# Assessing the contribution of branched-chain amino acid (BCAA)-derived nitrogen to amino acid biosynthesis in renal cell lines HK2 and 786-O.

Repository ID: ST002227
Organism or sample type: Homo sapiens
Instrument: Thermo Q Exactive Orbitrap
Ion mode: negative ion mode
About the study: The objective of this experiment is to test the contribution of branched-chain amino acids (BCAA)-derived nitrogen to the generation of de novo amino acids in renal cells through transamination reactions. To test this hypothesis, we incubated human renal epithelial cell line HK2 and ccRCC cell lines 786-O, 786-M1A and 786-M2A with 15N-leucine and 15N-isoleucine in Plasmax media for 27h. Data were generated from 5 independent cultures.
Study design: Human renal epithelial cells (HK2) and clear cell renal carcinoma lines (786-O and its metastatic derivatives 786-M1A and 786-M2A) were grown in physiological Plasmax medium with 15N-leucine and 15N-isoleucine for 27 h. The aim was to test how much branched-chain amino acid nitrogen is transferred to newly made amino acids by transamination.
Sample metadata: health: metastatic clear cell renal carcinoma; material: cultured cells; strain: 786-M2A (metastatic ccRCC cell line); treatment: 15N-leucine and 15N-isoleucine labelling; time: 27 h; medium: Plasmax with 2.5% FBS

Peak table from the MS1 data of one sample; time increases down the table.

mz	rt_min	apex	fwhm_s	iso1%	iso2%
388.000	10.49	1.6e5	9	-	-
76.770	10.49	1.4e5	11	-	-
175.024	10.49	1.2e5	11	-	-
160.007	10.49	1.2e5	10	-	-
143.044	10.49	1.1e5	9	-	-
210.088	10.49	1.0e5	9	-	-
87.055	10.49	5.5e4	9	-	-
517.163	10.49	5.1e4	7	-	-
153.033	10.51	9.2e5	9	-	-
76.521	10.51	5.1e5	13	-	-
273.085	10.51	3.9e5	13	-	-
658.122	10.51	2.7e5	11	-	-
115.040	10.51	2.5e5	184	-	-
262.086	10.51	1.4e5	11	-	-
404.052	10.51	6.4e4	7	-	-
305.044	10.54	4.6e5	19	-	-
657.123	10.54	3.6e5	14	-	-
146.024	10.54	3.6e5	5	-	-
144.066	10.54	1.5e5	10	-	-
491.076	10.54	8.1e4	14	-	-
306.020	10.56	7.1e5	10	-	-
306.129	10.56	5.5e5	11	-	-
306.099	10.56	5.1e5	12	-	-
146.035	10.56	4.6e5	7	-	-
147.022	10.56	4.2e5	10	-	-
476.108	10.56	4.0e5	11	-	-
153.036	10.56	3.5e5	10	-	-
147.060	10.56	3.5e5	16	-	-
196.866	10.56	3.0e5	14	-	-
306.047	10.56	2.8e5	16	-	-
306.037	10.56	2.3e5	15	-	-
228.098	10.56	1.9e5	14	-	-
177.033	10.56	1.7e5	11	-	-
307.017	10.56	1.7e5	11	-	-
171.102	10.56	1.5e5	6	-	-
307.127	10.56	1.1e5	10	-	-
128.029	10.56	9.3e4	10	-	-
149.060	10.56	7.5e4	50	-	-
497.093	10.58	4.8e5	16	43	-
366.043	10.58	8.9e4	10	-	-
128.050	10.58	8.1e4	15	-	-
135.540	10.58	6.8e4	11	-	-
475.111	10.60	7.4e5	13	-	-
125.900	10.60	5.0e5	14	-	-
519.074	10.60	1.6e5	19	-	-
293.098	10.62	5.7e5	13	-	-
234.978	10.62	3.7e5	9	-	-
288.066	10.62	3.4e5	15	-	-
294.095	10.62	2.7e5	14	-	-
203.000	10.62	2.1e5	10	-	-
332.042	10.62	1.5e5	8	-	-
129.540	10.62	8.0e4	10	-	-
250.092	10.62	7.9e4	6	-	-
202.003	10.64	6.9e5	15	-	-
146.036	10.64	6.3e5	15	-	-
84.009	10.64	6.1e5	57	-	-
146.032	10.64	5.6e5	11	-	-
231.062	10.64	4.7e5	14	-	-
146.056	10.64	4.1e5	10	-	-
145.998	10.64	4.1e5	14	-	-
204.051	10.64	3.6e5	11	-	-
208.020	10.64	2.6e5	20	-	-
317.074	10.64	2.1e5	8	-	-
265.082	10.64	1.6e5	4	-	-
236.976	10.64	1.6e5	11	-	-
232.059	10.64	8.4e4	10	-	-
235.975	10.64	7.4e4	9	-	-
91.996	10.64	5.2e4	19	-	-
337.062	10.66	6.1e5	14	-	-
183.970	10.66	3.6e5	16	-	-
331.045	10.66	3.5e5	10	-	-
201.981	10.66	2.2e5	18	-	-
184.001	10.66	1.9e5	15	-	-
357.133	10.66	1.6e5	8	-	-
205.048	10.66	1.4e5	10	-	-
121.029	10.68	9.4e5	24	-	-
191.019	10.68	7.5e5	34	-	-
129.019	10.68	5.9e5	15	-	-
146.093	10.68	3.7e5	10	-	-
359.044	10.68	1.6e5	10	-	-
379.977	10.68	1.4e5	15	-	-
163.061	10.68	1.4e5	6	-	-
521.131	10.70	4.3e5	10	40	-
147.024	10.70	3.5e5	15	-	-
338.059	10.70	2.8e5	12	-	-
543.113	10.70	1.7e5	11	-	-
506.096	10.70	1.3e5	8	-	-
93.019	10.70	1.3e5	10	-	-
128.020	10.70	1.2e5	13	-	-
102.045	10.70	1.1e5	13	-	-
488.161	10.70	1.1e5	13	-	-
245.970	10.73	6.5e5	18	-	-
125.900	10.73	5.4e5	9	-	-
267.071	10.73	4.2e5	13	-	-
98.024	10.73	3.8e5	443	-	-
114.056	10.73	3.2e5	139	-	-
361.101	10.73	3.0e5	9	-	-
147.062	10.73	2.4e5	6	-	-
102.064	10.73	2.0e5	215	-	-
215.960	10.73	1.8e5	14	-	-
